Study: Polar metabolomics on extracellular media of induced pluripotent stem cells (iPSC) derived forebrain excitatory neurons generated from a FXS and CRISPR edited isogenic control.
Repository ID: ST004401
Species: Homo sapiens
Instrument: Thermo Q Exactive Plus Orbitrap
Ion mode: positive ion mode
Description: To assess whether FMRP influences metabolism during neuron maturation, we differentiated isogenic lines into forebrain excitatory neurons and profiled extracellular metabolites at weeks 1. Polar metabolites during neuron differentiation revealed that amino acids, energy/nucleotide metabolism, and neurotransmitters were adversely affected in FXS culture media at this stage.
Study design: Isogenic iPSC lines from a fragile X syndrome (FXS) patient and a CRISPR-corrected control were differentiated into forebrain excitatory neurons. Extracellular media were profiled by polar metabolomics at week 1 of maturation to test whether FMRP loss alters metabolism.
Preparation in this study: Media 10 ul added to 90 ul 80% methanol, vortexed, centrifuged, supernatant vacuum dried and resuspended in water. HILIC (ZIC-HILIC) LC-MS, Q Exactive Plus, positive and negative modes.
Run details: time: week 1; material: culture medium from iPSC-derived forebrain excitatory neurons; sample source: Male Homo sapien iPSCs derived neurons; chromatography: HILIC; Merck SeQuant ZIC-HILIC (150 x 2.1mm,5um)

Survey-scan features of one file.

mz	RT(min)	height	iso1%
213.123	14.22	2.0e4	-
158.137	14.22	1.8e4	-
155.107	14.22	1.6e4	-
140.070	14.25	1.9e4	-
124.041	14.27	1.7e5	-
180.138	14.27	2.6e4	-
137.107	14.27	2.4e4	-
133.097	14.27	2.3e4	-
195.138	14.27	2.3e4	-
173.129	14.27	2.1e4	-
251.200	14.27	1.9e4	-
127.098	14.30	2.8e5	8
175.131	14.30	1.9e4	-
234.149	14.30	1.9e4	-
203.107	14.30	1.8e4	-
118.074	14.32	2.0e4	-
71.069	14.32	1.9e4	-
182.118	14.32	1.8e4	-
128.071	14.34	1.9e5	-
212.105	14.34	4.1e4	-
88.079	14.34	2.6e4	-
235.180	14.37	2.0e4	-
285.200	14.37	1.9e4	-
166.975	14.37	1.8e4	-
600.283	14.37	1.6e4	-
167.107	14.39	2.5e4	-
238.144	14.39	2.2e4	-
223.119	14.39	2.1e4	-
292.908	14.39	2.1e4	-
216.123	14.39	1.9e4	-
197.017	14.42	1.8e4	-
149.082	14.44	2.7e4	-
326.280	14.44	2.3e4	-
220.925	14.44	1.8e4	-
124.004	14.47	2.8e4	-
155.107	14.47	2.4e4	-
242.175	14.47	2.3e4	-
201.973	14.49	3.0e4	-
106.053	14.49	2.1e4	-
231.983	14.49	2.0e4	-
104.037	14.49	1.6e4	-
290.034	14.54	2.5e4	-
133.086	14.54	2.2e4	-
130.032	14.54	1.9e4	-
168.123	14.54	1.8e4	-
168.946	14.56	2.7e4	-
215.094	14.56	2.6e4	-
304.937	14.56	2.2e4	-
196.133	14.56	2.1e4	-
182.032	14.59	2.5e4	-
240.170	14.59	2.1e4	-
198.124	14.59	1.6e4	-
374.903	14.61	2.5e4	-
297.960	14.61	2.4e4	-
685.203	14.61	2.1e4	-
119.093	14.61	1.6e4	-
103.956	14.63	2.0e4	-
203.107	14.63	1.9e4	-
200.165	14.63	1.9e4	-
159.100	14.66	2.5e4	-
74.117	14.66	2.5e4	-
123.007	14.66	2.3e4	-
146.092	14.66	2.2e4	-
85.051	14.66	2.2e4	-
209.128	14.66	2.2e4	-
116.962	14.66	2.1e4	-
260.925	14.66	2.0e4	-
74.104	14.68	4.2e4	-
176.092	14.68	1.9e4	-
70.066	14.71	2.2e5	-
251.200	14.71	2.7e4	-
283.165	14.71	2.7e4	-
118.074	14.71	2.2e4	-
119.040	14.73	3.0e4	-
135.077	14.73	2.1e4	-
175.131	14.73	2.0e4	-
130.050	14.73	1.9e4	-
198.962	14.73	1.8e4	-
129.074	14.73	1.6e4	-
111.056	14.76	2.0e5	-
182.085	14.76	4.2e4	-
227.102	14.76	2.7e4	-
259.891	14.76	2.0e4	-
164.115	14.76	1.6e4	-
127.123	14.78	3.3e4	-
130.933	14.78	2.5e4	-
140.070	14.78	2.3e4	-
163.033	14.78	2.2e4	-
238.180	14.78	1.8e4	-
173.992	14.80	3.1e4	-
156.150	14.80	2.8e4	-
261.946	14.80	2.6e4	-
211.200	14.80	2.5e4	-
213.123	14.80	2.4e4	-
218.949	14.80	2.2e4	-
242.879	14.80	2.1e4	-
167.093	14.80	2.0e4	-
111.075	14.80	1.8e4	-
124.041	14.83	1.7e5	-
77.071	14.83	3.5e4	-
180.138	14.83	2.5e4	-
187.108	14.83	2.4e4	-
181.097	14.83	1.9e4	-
224.134	14.83	1.6e4	-
200.201	14.85	2.1e4	-
199.176	14.85	1.7e4	-
212.087	14.88	3.1e4	-
179.118	14.88	2.0e4	-
70.066	14.90	2.1e5	9
237.196	14.90	2.8e4	-
123.081	14.90	2.6e4	-
184.133	14.90	2.3e4	-
235.080	14.90	2.1e4	-
170.093	14.90	1.9e4	-
203.184	14.93	3.4e4	-
243.913	14.93	2.5e4	-
162.091	14.93	2.2e4	-
223.954	14.95	2.5e4	-
153.066	14.95	2.2e4	-
218.955	14.95	2.2e4	-
120.056	14.95	1.9e4	-
141.051	14.97	2.7e5	-
266.955	14.97	2.3e4	-
126.078	14.97	1.6e4	-
104.071	15.00	2.9e5	-
70.066	15.00	2.0e5	-
127.087	15.00	1.8e5	-
209.128	15.00	2.9e4	-
108.081	15.00	2.6e4	-
242.879	15.00	2.2e4	-
188.941	15.00	1.9e4	-
168.946	15.02	2.5e4	-
259.891	15.02	2.4e4	-
146.092	15.02	2.0e4	-
311.269	15.02	1.8e4	-
297.960	15.05	2.6e4	-
153.091	15.05	2.1e4	-
174.113	15.05	1.9e4	-
198.124	15.05	1.6e4	-
183.028	15.07	3.0e4	-
199.041	15.07	2.7e4	-
158.137	15.09	2.3e4	-
125.986	15.09	2.3e4	-
112.060	15.09	1.5e4	-
70.066	15.12	2.0e5	-
137.107	15.12	2.6e4	-
173.128	15.12	2.2e4	-
196.133	15.12	2.0e4	-
146.154	15.12	2.0e4	-
145.076	15.12	1.9e4	-
238.943	15.14	2.9e4	-
221.932	15.14	2.3e4	-
83.050	15.14	2.0e4	-
166.098	15.17	2.5e4	-
74.104	15.19	2.8e4	-
195.138	15.19	2.8e4	-
238.144	15.19	2.7e4	-
190.134	15.19	2.2e4	-
266.955	15.19	2.2e4	-
98.985	15.19	2.1e4	-
185.117	15.19	1.4e4	-
118.092	15.22	4.0e4	-
123.092	15.22	2.7e4	-
155.107	15.22	2.4e4	-
165.071	15.22	2.2e4	-
141.983	15.22	2.1e4	-
207.107	15.24	2.2e4	-
140.069	15.26	3.0e4	-
128.956	15.26	1.6e4	-
218.949	15.29	2.1e4	-
182.032	15.29	2.1e4	-
167.090	15.29	2.0e4	-
178.963	15.29	1.8e4	-
118.069	15.29	1.8e4	-
374.903	15.31	2.3e4	-
118.074	15.31	1.8e4	-
168.123	15.34	2.5e4	-
135.077	15.34	2.3e4	-
163.098	15.34	1.5e4	-
111.056	15.36	1.9e5	-
164.120	15.36	2.2e4	-
160.133	15.36	2.2e4	-
203.993	15.36	2.0e4	-
97.065	15.36	1.8e4	-
183.113	15.36	1.7e4	-
120.091	15.39	4.3e4	-
74.103	15.39	3.9e4	-
119.040	15.39	3.0e4	-
85.051	15.39	2.6e4	-
185.117	15.39	1.6e4	-
212.087	15.41	4.1e4	-
268.893	15.41	2.5e4	-
237.909	15.41	2.3e4	-
290.034	15.41	2.2e4	-
243.913	15.41	2.2e4	-
116.127	15.41	2.1e4	-
83.050	15.41	2.0e4	-
163.033	15.41	1.8e4	-
107.049	15.43	2.9e4	-
282.933	15.43	2.7e4	-
